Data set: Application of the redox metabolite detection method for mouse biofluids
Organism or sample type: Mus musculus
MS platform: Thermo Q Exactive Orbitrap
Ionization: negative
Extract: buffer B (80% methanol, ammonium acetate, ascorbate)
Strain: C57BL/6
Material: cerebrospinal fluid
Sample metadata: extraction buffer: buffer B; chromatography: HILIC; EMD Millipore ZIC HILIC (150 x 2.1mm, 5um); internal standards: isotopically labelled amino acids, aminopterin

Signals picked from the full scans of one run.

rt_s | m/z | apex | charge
919 | 426.938 | 1.6e5 | -
919 | 152.989 | 1.3e5 | -
919 | 138.020 | 1.2e5 | -
919 | 169.087 | 3.6e4 | -
919 | 93.019 | 3.1e4 | -
919 | 275.014 | 2.7e4 | -
919 | 197.958 | 2.3e4 | -
919 | 125.061 | 2.1e4 | -
921 | 100.986 | 1.8e5 | -
921 | 105.019 | 1.2e5 | -
921 | 262.908 | 9.0e4 | -
921 | 227.072 | 2.8e4 | -
922 | 110.025 | 1.5e5 | 1
924 | 80.965 | 1.1e5 | -
925 | 117.020 | 1.4e5 | -
925 | 134.048 | 3.3e4 | -
925 | 139.015 | 2.3e4 | -
927 | 84.009 | 7.5e4 | -
927 | 92.026 | 2.6e4 | -
927 | 114.020 | 2.2e4 | -
928 | 107.050 | 2.3e4 | -
930 | 306.986 | 1.6e5 | -
930 | 257.982 | 8.6e4 | -
930 | 416.948 | 6.2e4 | -
930 | 134.047 | 3.8e4 | -
931 | 224.083 | 3.0e4 | -
931 | 241.036 | 2.6e4 | -
931 | 276.932 | 2.2e4 | -
933 | 256.891 | 3.2e4 | -
934 | 233.924 | 2.4e4 | -
934 | 169.098 | 2.4e4 | -
936 | 158.976 | 2.3e4 | -
937 | 93.019 | 3.0e4 | -
939 | 220.147 | 3.7e4 | -
939 | 199.098 | 2.5e4 | -
940 | 134.048 | 4.6e4 | -
940 | 251.948 | 2.6e4 | -
940 | 91.040 | 2.5e4 | -
945 | 165.997 | 2.6e4 | -
945 | 114.020 | 2.3e4 | -
948 | 149.010 | 2.6e4 | -
949 | 96.978 | 5.7e4 | -
949 | 310.903 | 2.6e4 | -
949 | 176.942 | 2.2e4 | -
949 | 125.900 | 2.2e4 | -
951 | 123.057 | 2.7e4 | -
951 | 298.047 | 2.6e4 | -
951 | 234.945 | 2.4e4 | -
952 | 88.004 | 8.3e4 | -
954 | 96.978 | 6.9e4 | -
955 | 312.915 | 2.7e4 | -
955 | 112.999 | 2.3e4 | -
955 | 135.945 | 2.2e4 | -
955 | 166.958 | 2.1e4 | -
957 | 117.019 | 1.6e5 | -
957 | 129.056 | 7.2e4 | -
957 | 220.936 | 2.7e4 | -
957 | 306.898 | 2.3e4 | -
957 | 96.985 | 2.2e4 | -
960 | 96.977 | 6.5e4 | -
961 | 294.180 | 3.3e4 | -
963 | 235.954 | 2.6e4 | -
966 | 87.045 | 1.3e5 | -
967 | 395.969 | 1.2e5 | -
967 | 96.977 | 6.3e4 | -
967 | 306.986 | 5.6e4 | -
967 | 416.947 | 3.9e4 | -
969 | 154.948 | 2.1e5 | -
969 | 151.040 | 9.2e4 | -
969 | 105.936 | 3.7e4 | -
970 | 156.943 | 2.0e5 | -
970 | 94.993 | 1.9e5 | -
970 | 101.061 | 1.3e5 | -
970 | 96.009 | 2.4e4 | -
970 | 134.986 | 2.3e4 | -
972 | 96.970 | 5.3e4 | -
972 | 92.022 | 4.8e4 | -
972 | 288.887 | 2.5e4 | -
972 | 153.092 | 2.3e4 | -
973 | 346.878 | 2.3e4 | -
973 | 149.097 | 2.3e4 | -
975 | 76.970 | 1.7e5 | -
975 | 96.978 | 7.2e4 | -
976 | 100.986 | 1.8e5 | -
978 | 94.993 | 2.1e5 | -
984 | 147.030 | 1.3e5 | -
986 | 165.041 | 2.3e5 | -
986 | 127.004 | 2.9e4 | -
986 | 159.066 | 2.5e4 | -
986 | 158.976 | 2.3e4 | -
989 | 96.977 | 5.6e4 | -
992 | 312.902 | 3.2e4 | -
993 | 90.971 | 2.0e5 | -
993 | 257.981 | 2.0e5 | -
993 | 416.947 | 1.2e5 | 1
993 | 259.984 | 4.7e4 | -
993 | 283.961 | 4.2e4 | -
993 | 308.981 | 3.9e4 | -
993 | 138.986 | 3.5e4 | -
993 | 196.979 | 2.9e4 | -
